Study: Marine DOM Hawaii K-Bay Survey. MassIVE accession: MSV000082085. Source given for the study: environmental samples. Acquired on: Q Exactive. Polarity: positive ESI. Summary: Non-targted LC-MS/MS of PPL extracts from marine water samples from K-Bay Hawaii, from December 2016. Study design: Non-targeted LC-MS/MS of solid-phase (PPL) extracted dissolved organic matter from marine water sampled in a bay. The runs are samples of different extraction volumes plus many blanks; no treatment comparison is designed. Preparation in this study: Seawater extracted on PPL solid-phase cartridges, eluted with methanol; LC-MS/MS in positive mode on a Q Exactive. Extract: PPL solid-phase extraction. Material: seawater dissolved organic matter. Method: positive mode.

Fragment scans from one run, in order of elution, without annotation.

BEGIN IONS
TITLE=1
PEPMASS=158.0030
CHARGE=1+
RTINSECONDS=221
78.997 9
88.969 2
90.948 3
97.008 40
106.992 44
107.951 2
114.972 1
125.003 100
125.961 3
126.006 2
128.951 11
130.008 1
135.945 5
146.961 8
148.018 2
153.956 5
158.003 2
END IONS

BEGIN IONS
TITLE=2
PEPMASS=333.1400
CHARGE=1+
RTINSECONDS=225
95.049 44
105.070 81
107.086 45
119.086 46
122.060 41
125.059 42
125.096 38
135.055 48
149.096 41
159.081 56
189.091 52
199.112 46
253.106 41
269.116 46
288.127 42
289.154 48
293.149 41
299.111 48
301.120 50
315.125 92
316.119 56
316.156 100
END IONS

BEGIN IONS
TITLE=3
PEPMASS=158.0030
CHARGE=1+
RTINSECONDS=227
78.997 9
88.969 2
90.948 3
97.008 41
106.992 45
107.950 2
114.972 1
125.003 100
125.961 3
126.006 2
128.951 12
130.008 1
135.945 6
146.961 8
148.019 3
153.956 4
158.003 2
END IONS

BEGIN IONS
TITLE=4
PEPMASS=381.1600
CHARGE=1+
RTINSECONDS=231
157.101 47
185.096 50
213.128 43
229.086 47
229.123 49
257.118 53
299.128 49
301.108 51
301.144 45
317.142 67
318.136 56
319.119 50
336.145 43
345.136 58
346.131 50
347.113 48
347.149 53
363.108 61
363.148 84
364.105 43
364.143 100
365.122 59
END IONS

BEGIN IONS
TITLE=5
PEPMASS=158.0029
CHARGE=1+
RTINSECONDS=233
78.997 10
88.969 2
90.948 2
97.008 40
106.992 43
107.950 2
114.971 1
125.003 100
125.961 3
126.006 2
128.951 12
130.008 2
135.945 6
146.961 9
148.019 2
153.956 5
158.003 2
END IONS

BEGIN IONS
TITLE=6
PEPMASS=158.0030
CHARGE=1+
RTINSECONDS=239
78.997 9
88.969 2
90.948 2
97.008 42
106.992 44
107.951 2
120.024 1
125.003 100
125.961 3
126.006 2
128.951 11
130.008 1
135.945 5
146.961 8
148.019 2
153.956 4
158.003 2
END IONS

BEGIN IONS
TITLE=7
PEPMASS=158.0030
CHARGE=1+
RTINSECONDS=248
78.997 10
88.969 2
90.948 2
97.008 39
106.992 45
107.950 2
120.024 1
125.003 100
125.961 3
126.006 2
128.951 11
130.008 2
135.945 5
146.961 8
148.018 3
153.956 4
158.003 2
END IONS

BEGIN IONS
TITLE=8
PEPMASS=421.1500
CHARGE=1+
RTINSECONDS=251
107.085 6
109.065 12
145.102 10
175.075 11
185.097 5
189.091 5
195.117 7
225.126 6
227.107 6
297.113 6
311.127 13
329.138 6
339.124 10
357.134 11
359.150 11
376.142 6
385.128 7
403.143 16
404.136 17
404.179 6
405.159 6
421.145 100
END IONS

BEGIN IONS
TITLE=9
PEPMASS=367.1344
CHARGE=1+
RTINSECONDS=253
157.101 28
171.117 24
173.096 27
215.107 25
229.123 24
241.123 26
243.102 24
257.118 27
275.127 25
285.112 33
287.128 30
303.122 36
305.139 33
321.134 26
322.136 27
331.117 30
333.134 39
349.131 55
350.123 42
350.164 31
351.145 36
367.137 100
END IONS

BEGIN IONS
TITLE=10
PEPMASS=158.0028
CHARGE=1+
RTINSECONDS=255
78.997 9
88.968 2
90.948 2
97.008 42
106.992 45
107.950 2
125.002 100
125.961 3
126.006 1
128.951 11
130.008 2
135.945 6
146.961 8
148.018 2
153.956 5
158.003 2
END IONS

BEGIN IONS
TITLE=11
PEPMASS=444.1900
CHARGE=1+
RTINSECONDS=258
109.065 51
119.086 20
147.081 19
153.054 19
167.070 19
215.106 32
229.123 22
239.107 19
285.112 42
299.127 33
317.105 27
317.139 46
327.122 40
345.133 64
346.136 21
349.128 34
363.106 38
363.144 65
373.128 61
381.117 40
391.137 76
409.151 100
END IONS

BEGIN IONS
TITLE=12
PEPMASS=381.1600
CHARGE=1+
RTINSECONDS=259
157.101 52
185.097 50
201.091 60
229.122 62
255.138 55
257.117 73
271.133 62
273.149 50
299.128 56
301.143 61
317.139 79
318.138 64
319.118 59
319.155 59
336.147 60
345.135 62
347.111 79
347.148 86
363.145 100
364.140 88
365.122 53
365.161 79
END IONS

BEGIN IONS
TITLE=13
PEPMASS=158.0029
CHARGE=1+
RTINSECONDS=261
78.997 10
88.968 2
90.948 2
97.008 42
106.992 47
107.950 2
120.024 1
125.002 100
125.961 3
126.006 2
128.951 12
130.008 2
135.945 6
146.961 8
148.018 3
153.956 4
158.003 2
END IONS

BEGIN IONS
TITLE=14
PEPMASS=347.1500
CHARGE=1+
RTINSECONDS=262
83.049 12
95.049 8
107.085 7
109.065 8
145.101 7
157.100 11
159.080 7
159.117 12
165.091 7
209.133 7
213.091 7
241.123 8
295.118 13
301.144 14
302.141 15
313.128 13
316.191 13
329.107 7
329.141 14
330.134 15
330.175 12
347.150 100
END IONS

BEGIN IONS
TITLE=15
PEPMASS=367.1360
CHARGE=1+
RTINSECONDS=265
145.101 22
187.112 22
189.091 26
215.108 25
229.122 28
241.121 27
243.102 27
257.117 27
275.128 23
285.111 24
287.127 39
303.122 36
305.136 26
315.121 27
321.133 26
331.117 36
333.132 49
349.129 43
350.125 22
350.162 34
351.144 37
367.136 100
END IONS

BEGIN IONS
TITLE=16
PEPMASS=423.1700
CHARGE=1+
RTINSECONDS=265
227.106 75
241.122 60
253.122 81
267.138 76
285.111 60
299.128 63
313.144 62
315.122 66
341.139 100
343.117 60
343.157 74
359.150 64
360.149 70
361.128 88
387.145 79
388.139 60
389.123 74
389.161 63
405.157 90
406.153 80
407.132 69
407.173 85
END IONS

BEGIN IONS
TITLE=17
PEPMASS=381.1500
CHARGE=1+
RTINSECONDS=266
173.096 24
185.132 25
199.112 24
213.127 24
215.108 27
229.122 25
241.122 22
257.117 24
271.132 25
299.127 26
301.142 42
317.139 35
319.154 32
345.134 32
347.117 26
347.150 35
363.144 50
364.139 38
364.179 23
365.122 24
365.162 35
381.152 100
END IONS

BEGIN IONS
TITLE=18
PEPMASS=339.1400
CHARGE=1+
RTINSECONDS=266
161.096 19
166.086 19
171.116 18
173.096 20
187.112 27
203.107 18
215.107 18
229.122 20
233.117 20
259.133 21
275.128 29
276.125 23
293.139 21
303.123 25
303.159 19
304.119 18
305.137 29
321.134 40
322.130 45
322.167 22
323.150 23
339.142 100
END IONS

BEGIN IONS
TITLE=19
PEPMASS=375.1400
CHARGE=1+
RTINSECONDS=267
95.049 9
97.065 5
123.081 8
161.096 5
177.091 5
189.090 5
227.107 5
249.110 8
259.133 5
277.107 5
283.133 4
295.117 11
323.113 7
323.147 5
335.112 5
335.149 5
341.122 11
357.135 11
357.174 7
358.129 9
358.169 5
375.143 100
END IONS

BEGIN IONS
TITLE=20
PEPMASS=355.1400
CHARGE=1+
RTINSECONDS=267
159.117 32
175.076 34
187.112 36
203.107 35
215.107 42
227.107 33
229.123 39
231.102 44
245.116 47
257.117 40
273.112 40
275.128 66
291.123 36
293.138 51
303.122 53
309.133 32
319.117 43
321.133 100
321.170 33
337.127 76
338.127 39
339.144 74
END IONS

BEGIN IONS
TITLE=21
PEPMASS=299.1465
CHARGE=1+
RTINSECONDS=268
83.049 5
95.086 5
105.070 3
107.085 5
109.065 6
121.101 3
133.101 6
147.080 3
151.075 3
165.091 3
175.112 5
205.085 3
217.123 3
219.102 6
219.138 5
237.112 8
265.106 5
265.143 5
281.100 5
282.135 3
283.116 6
299.145 100
END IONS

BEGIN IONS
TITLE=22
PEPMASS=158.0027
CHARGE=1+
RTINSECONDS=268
78.997 9
88.968 2
90.948 2
97.008 42
106.992 44
107.950 2
120.023 1
125.002 100
125.961 2
126.006 2
128.951 12
130.008 1
135.945 6
146.961 8
148.018 2
153.956 4
158.003 2
END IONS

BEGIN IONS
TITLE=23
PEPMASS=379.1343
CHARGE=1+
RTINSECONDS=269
89.060 21
173.096 15
199.112 15
213.127 15
227.107 16
241.122 14
269.117 15
273.112 13
287.128 13
303.135 20
315.123 19
315.159 20
317.140 16
333.134 18
343.118 13
343.155 16
361.127 19
361.169 21
362.126 17
362.166 23
363.144 25
379.137 100
END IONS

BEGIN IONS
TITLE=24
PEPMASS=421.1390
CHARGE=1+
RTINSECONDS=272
97.065 9
109.065 15
145.101 9
169.101 9
201.091 15
223.112 14
311.126 8
357.134 15
358.132 15
359.152 20
376.141 8
385.125 8
385.167 9
386.166 9
387.145 10
389.121 8
403.139 22
403.184 10
404.133 16
404.176 20
405.156 18
421.138 100
END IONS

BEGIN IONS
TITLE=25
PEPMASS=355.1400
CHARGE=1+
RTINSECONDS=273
109.065 39
145.101 37
159.117 46
173.096 38
175.076 38
187.112 37
199.112 42
203.107 44
229.122 51
231.102 44
231.139 44
245.117 58
257.117 43
275.127 85
291.123 44
293.138 61
303.122 55
303.159 50
321.133 94
337.129 57
338.126 37
339.144 100
END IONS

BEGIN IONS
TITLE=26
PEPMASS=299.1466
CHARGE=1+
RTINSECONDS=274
95.049 3
107.085 4
119.085 5
133.101 3
139.076 3
161.096 5
173.096 3
175.112 4
177.092 5
191.107 5
213.073 3
217.122 3
219.101 5
219.138 3
235.096 4
235.133 5
237.112 5
265.107 6
265.143 6
281.135 4
282.133 7
299.145 100
END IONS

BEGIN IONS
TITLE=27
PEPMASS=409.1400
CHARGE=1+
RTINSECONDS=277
177.091 20
182.050 21
211.112 25
241.122 24
255.138 23
271.132 27
299.127 29
301.143 25
327.122 25
329.138 38
345.133 30
346.135 23
347.150 26
357.132 22
363.143 20
373.129 23
375.145 56
391.138 37
392.128 31
392.173 27
393.158 36
409.140 100
END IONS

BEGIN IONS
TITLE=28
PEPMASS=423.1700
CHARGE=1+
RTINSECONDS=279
145.101 58
151.075 51
215.107 56
255.138 59
271.132 60
281.116 55
297.147 57
299.128 53
313.143 56
315.159 57
325.144 51
341.138 56
343.155 100
359.149 62
361.165 79
371.149 56
387.146 52
389.123 62
389.162 63
405.155 89
406.152 83
407.126 87
END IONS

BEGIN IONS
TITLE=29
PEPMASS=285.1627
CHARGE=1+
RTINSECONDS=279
81.070 2
93.070 3
95.049 3
95.086 2
105.070 2
107.086 5
109.065 3
109.101 2
113.060 2
119.085 2
121.101 5
143.086 3
161.097 2
163.112 2
179.107 3
193.086 2
208.096 2
233.117 2
236.129 2
251.127 3
269.137 3
285.166 100
END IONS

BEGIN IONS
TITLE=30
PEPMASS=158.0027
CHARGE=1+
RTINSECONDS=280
78.997 9
88.968 2
90.948 2
95.086 4
97.008 42
106.992 46
107.950 2
120.024 1
125.002 100
125.961 3
126.006 2
128.951 12
130.008 2
135.945 6
146.961 8
148.019 2
153.956 4
158.003 1
END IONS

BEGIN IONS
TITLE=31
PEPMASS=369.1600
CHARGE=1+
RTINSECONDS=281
124.087 62
203.106 40
217.123 40
243.138 42
259.133 47
271.133 50
272.259 48
287.128 46
289.106 42
289.143 79
305.137 43
307.117 56
307.154 50
317.100 40
317.138 77
333.133 49
335.112 76
335.149 100
351.144 57
352.140 60
353.123 47
353.161 59
END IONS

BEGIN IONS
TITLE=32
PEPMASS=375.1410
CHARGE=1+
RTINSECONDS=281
93.070 4
97.065 4
107.086 5
109.065 4
123.080 5
125.060 5
145.101 6
157.100 8
161.096 5
169.101 4
171.116 5
189.092 9
203.106 5
305.136 4
329.139 10
335.146 5
341.121 9
357.134 12
357.171 10
358.130 8
358.167 9
375.143 100
END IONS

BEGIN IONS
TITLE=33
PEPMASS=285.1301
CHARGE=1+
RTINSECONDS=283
105.070 2
107.085 2
109.065 2
119.086 4
121.101 4
123.080 4
125.060 2
133.101 2
137.059 2
147.081 2
151.076 2
159.117 2
161.096 2
163.112 2
175.112 2
191.107 2
205.122 2
207.101 2
221.117 2
251.128 5
269.102 2
285.130 100
END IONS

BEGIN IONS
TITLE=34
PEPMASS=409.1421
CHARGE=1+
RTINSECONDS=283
109.065 22
183.117 23
241.122 24
243.101 24
257.117 25
283.132 22
299.128 31
301.144 27
311.129 33
327.122 30
329.138 41
331.154 23
345.133 36
347.149 31
357.133 24
364.142 27
373.128 23
375.145 50
391.139 32
391.177 25
393.156 46
409.138 100
END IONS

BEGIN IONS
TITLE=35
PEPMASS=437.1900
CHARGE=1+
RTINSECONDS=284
119.085 42
133.101 58
135.081 65
147.080 60
157.101 65
183.116 68
213.092 41
253.123 96
283.133 82
313.107 62
329.135 69
355.155 68
357.134 80
357.171 56
373.164 96
375.144 82
385.126 72
402.160 67
403.137 89
403.181 65
419.133 100
421.150 81
END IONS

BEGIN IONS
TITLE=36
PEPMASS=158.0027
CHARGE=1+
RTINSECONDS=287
78.997 9
88.968 2
90.948 3
95.086 6
97.008 42
106.992 45
107.950 2
120.024 1
125.003 100
125.961 2
126.006 2
128.951 11
130.008 2
135.945 6
146.961 8
148.019 3
153.956 4
158.003 2
END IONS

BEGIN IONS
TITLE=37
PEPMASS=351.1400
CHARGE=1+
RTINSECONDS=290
119.085 14
145.101 18
159.117 16
171.116 17
173.096 14
185.096 15
199.111 15
203.106 16
241.122 14
259.132 18
287.128 22
305.139 22
306.135 15
315.122 15
315.159 14
317.138 17
333.133 32
333.171 19
334.130 17
334.168 19
335.149 17
351.143 100
END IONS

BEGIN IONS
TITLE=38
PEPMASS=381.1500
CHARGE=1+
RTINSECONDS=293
89.060 33
145.101 25
199.111 22
229.123 23
255.138 26
257.117 27
271.133 34
275.127 27
289.144 24
299.127 31
301.143 47
317.139 50
319.154 33
329.137 43
335.149 39
345.133 35
347.112 25
347.150 62
363.143 48
364.138 30
365.160 48
381.151 100
END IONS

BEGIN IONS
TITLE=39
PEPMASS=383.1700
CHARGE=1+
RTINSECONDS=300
89.060 43
145.102 41
171.117 36
245.117 35
257.117 55
259.134 45
275.128 39
285.148 57
301.142 53
303.122 59
303.159 58
319.154 41
321.133 72
331.116 48
331.154 51
347.149 50
348.151 37
349.128 100
349.166 75
365.158 36
367.136 65
367.179 54
END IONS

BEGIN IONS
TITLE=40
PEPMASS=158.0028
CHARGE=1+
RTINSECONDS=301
78.997 9
88.968 2
90.948 3
95.086 1
97.008 41
106.992 44
107.950 2
120.024 1
125.003 100
125.961 3
126.006 2
128.951 11
130.008 2
135.945 5
146.961 8
148.019 2
153.956 4
158.003 2
END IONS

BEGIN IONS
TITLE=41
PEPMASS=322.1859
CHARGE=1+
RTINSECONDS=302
83.049 33
105.070 34
109.065 34
135.080 35
157.102 41
159.117 47
171.117 46
173.096 42
175.112 52
189.091 40
213.127 35
217.122 42
231.137 50
241.122 42
245.118 34
259.133 67
277.147 62
287.128 77
287.163 40
305.101 42
305.139 100
305.174 65
END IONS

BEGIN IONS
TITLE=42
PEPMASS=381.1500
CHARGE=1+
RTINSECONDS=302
109.065 33
119.085 32
185.133 34
211.112 34
229.122 41
255.139 34
257.117 28
271.132 37
299.127 29
301.143 55
317.139 55
318.170 36
319.154 55
329.138 35
335.147 37
345.133 54
347.112 29
347.149 66
363.145 55
364.139 44
365.160 59
381.151 100
END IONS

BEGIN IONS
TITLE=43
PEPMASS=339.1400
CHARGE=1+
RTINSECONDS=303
133.101 23
147.080 20
159.117 21
171.117 20
173.096 25
187.112 23
189.091 23
201.090 21
215.107 29
229.122 21
259.133 22
275.127 37
277.143 21
293.138 19
303.122 19
305.138 42
317.113 33
321.134 39
321.169 19
322.132 25
323.150 31
339.142 100
END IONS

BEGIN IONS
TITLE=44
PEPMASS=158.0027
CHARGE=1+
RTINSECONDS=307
78.997 10
88.968 2
90.948 2
95.085 2
97.008 43
106.992 47
107.950 2
120.024 1
125.003 100
125.961 3
126.006 2
128.951 12
130.008 2
135.945 6
146.961 9
148.018 2
153.956 5
158.003 2
END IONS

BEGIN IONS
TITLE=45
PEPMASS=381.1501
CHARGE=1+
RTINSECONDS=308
157.101 26
173.096 29
191.106 27
229.122 28
243.137 32
257.116 32
271.132 32
273.148 33
275.128 32
283.133 30
299.127 27
301.143 54
317.138 52
319.154 39
329.137 38
335.149 37
345.133 31
347.149 63
363.144 50
364.146 30
365.162 57
381.151 100
END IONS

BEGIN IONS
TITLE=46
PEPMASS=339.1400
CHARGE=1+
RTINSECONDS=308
159.080 40
159.117 34
171.117 36
187.112 42
189.091 35
203.106 34
215.106 37
217.122 44
229.123 59
233.118 35
247.133 40
259.133 35
275.127 65
277.144 45
293.137 54
305.138 73
317.112 78
321.100 46
321.134 57
321.170 35
323.149 80
339.142 100
END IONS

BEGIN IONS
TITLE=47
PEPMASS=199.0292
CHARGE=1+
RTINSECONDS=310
78.997 4
88.969 9
90.948 3
97.008 17
100.076 3
106.992 50
107.950 4
114.971 5
125.003 100
125.961 6
128.951 50
130.008 2
135.945 18
146.961 32
148.018 3
153.956 12
158.003 50
158.961 20
176.013 31
176.970 4
176.981 7
182.190 3
END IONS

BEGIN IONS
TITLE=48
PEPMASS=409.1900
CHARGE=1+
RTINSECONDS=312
83.049 14
171.116 16
227.107 15
255.138 13
257.153 14
271.132 18
283.133 17
299.127 15
301.142 21
311.127 15
329.138 32
345.132 18
345.171 15
347.150 28
357.132 21
357.171 14
375.142 34
375.182 18
391.139 15
392.175 21
393.154 28
409.185 100
END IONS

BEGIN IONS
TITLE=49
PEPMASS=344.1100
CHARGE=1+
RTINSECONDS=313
88.021 9
114.066 6
128.143 3
137.020 8
157.101 2
182.154 2
184.102 3
185.111 70
186.114 11
218.091 21
219.099 100
220.102 14
235.094 4
245.118 3
263.128 2
291.120 2
299.055 67
299.125 2
300.057 12
309.132 6
327.157 2
344.115 2
END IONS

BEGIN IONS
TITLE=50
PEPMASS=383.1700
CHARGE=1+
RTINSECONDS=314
245.117 45
257.116 53
259.133 38
273.149 41
275.127 38
285.148 41
301.142 59
303.122 79
303.159 62
319.118 38
321.133 71
321.169 45
331.117 70
331.155 73
347.147 38
348.150 42
349.130 100
349.159 88
366.160 38
367.138 78
367.178 43
383.166 70
END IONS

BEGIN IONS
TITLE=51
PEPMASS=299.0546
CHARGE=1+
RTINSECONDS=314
88.022 32
95.086 2
107.085 3
119.086 2
123.080 2
133.101 2
137.021 3
161.096 2
175.112 3
179.106 1
184.103 2
185.111 100
186.114 13
218.091 21
219.099 15
220.102 1
234.086 3
235.093 4
247.133 1
265.106 1
265.143 3
299.055 16
END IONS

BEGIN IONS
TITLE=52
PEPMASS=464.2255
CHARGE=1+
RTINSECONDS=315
83.049 3
89.060 2
95.049 2
100.076 5
102.055 28
107.086 4
109.065 4
128.070 20
135.081 2
137.060 3
188.092 100
189.094 10
303.154 18
304.158 4
365.136 2
383.149 4
401.160 3
429.151 3
447.161 4
447.208 3
447.347 4
464.220 5
END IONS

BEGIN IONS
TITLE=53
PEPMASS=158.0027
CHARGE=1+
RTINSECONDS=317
78.997 10
88.968 2
90.948 2
95.086 10
96.089 1
97.008 42
106.992 43
107.950 2
120.024 1
125.002 100
125.961 3
126.006 2
128.951 11
130.008 2
135.945 5
146.961 8
148.018 3
153.956 4
158.003 2
END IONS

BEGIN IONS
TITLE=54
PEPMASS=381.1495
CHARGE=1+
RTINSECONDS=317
185.133 35
187.112 33
201.091 30
229.123 34
255.137 34
271.132 43
273.148 31
289.143 31
299.127 39
301.143 67
317.138 49
318.141 32
319.153 64
329.138 47
335.149 40
345.132 39
347.149 89
363.142 49
363.181 30
364.179 30
365.160 66
381.148 100
END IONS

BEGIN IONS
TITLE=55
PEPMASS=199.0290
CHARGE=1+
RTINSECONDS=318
78.997 4
88.969 9
97.008 17
100.076 4
106.992 47
107.950 3
114.972 4
125.003 100
125.961 6
128.951 46
135.945 16
146.961 34
148.019 3
153.956 10
158.003 50
158.961 16
159.007 3
171.104 3
176.013 30
176.971 4
176.981 6
194.991 2
END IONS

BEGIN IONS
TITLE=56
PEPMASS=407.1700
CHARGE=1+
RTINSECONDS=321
89.060 12
105.070 14
119.086 12
133.101 16
227.142 14
237.127 14
283.130 13
297.146 14
299.164 16
301.142 15
315.158 15
327.158 13
343.154 24
345.132 13
345.171 15
371.148 14
373.127 16
373.166 15
389.159 29
390.157 19
391.139 21
407.167 100
END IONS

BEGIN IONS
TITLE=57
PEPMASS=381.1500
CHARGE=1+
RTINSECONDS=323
145.101 30
157.101 35
159.117 31
171.116 47
173.096 30
217.122 32
227.144 33
229.122 38
271.133 33
283.132 35
299.128 38
301.142 80
317.139 55
319.153 52
329.138 46
345.132 41
345.171 34
347.149 88
363.143 37
364.143 33
365.160 82
381.151 100
END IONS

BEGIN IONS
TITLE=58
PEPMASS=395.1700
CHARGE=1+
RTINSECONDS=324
211.148 39
243.138 50
253.122 41
271.132 59
285.147 44
297.147 48
313.141 71
315.122 49
315.159 88
319.157 40
331.154 69
333.133 42
333.170 48
343.117 43
343.156 51
359.149 63
361.127 69
361.166 100
377.158 68
378.160 42
379.134 84
379.179 61
END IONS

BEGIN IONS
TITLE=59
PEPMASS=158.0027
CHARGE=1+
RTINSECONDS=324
78.997 9
88.968 2
90.948 2
97.008 44
106.992 45
107.950 2
120.024 1
125.003 100
125.961 3
126.006 2
128.951 11
130.008 2
135.945 6
146.961 8
148.019 3
153.956 5
158.003 2
END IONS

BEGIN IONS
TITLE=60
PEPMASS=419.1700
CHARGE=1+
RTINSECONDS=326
83.049 6
95.049 6
95.085 6
97.065 6
105.070 6
107.086 5
109.065 6
121.101 5
147.081 7
157.101 7
159.117 6
161.095 6
173.096 6
215.107 6
239.143 6
327.158 5
355.154 13
357.170 6
373.165 5
401.157 15
402.155 9
419.167 100
END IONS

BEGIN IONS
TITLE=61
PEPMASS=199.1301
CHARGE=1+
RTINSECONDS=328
78.997 5
88.969 8
90.948 2
97.008 18
100.076 3
106.992 47
107.950 6
114.971 5
125.002 100
125.961 6
128.951 51
135.945 19
146.961 33
148.018 3
153.956 13
158.003 47
158.961 18
159.007 3
176.013 27
176.970 3
176.981 10
199.130 30
END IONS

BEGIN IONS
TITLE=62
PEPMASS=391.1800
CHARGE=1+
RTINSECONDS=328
83.049 3
107.086 2
119.086 1
149.023 100
150.027 10
157.101 2
167.034 8
177.090 1
183.116 1
195.117 1
209.134 2
215.107 1
225.127 1
299.164 1
327.159 2
328.155 1
345.134 2
345.171 2
359.149 2
373.165 3
374.162 3
375.142 1
END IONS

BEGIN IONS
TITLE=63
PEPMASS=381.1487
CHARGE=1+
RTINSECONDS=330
133.101 32
171.117 40
199.111 35
212.176 41
213.127 39
215.107 32
259.133 32
271.133 47
273.148 41
283.132 35
299.128 33
301.143 54
317.138 66
319.153 64
329.138 51
335.148 36
345.133 33
347.149 100
347.187 36
363.142 57
365.160 72
381.145 92
END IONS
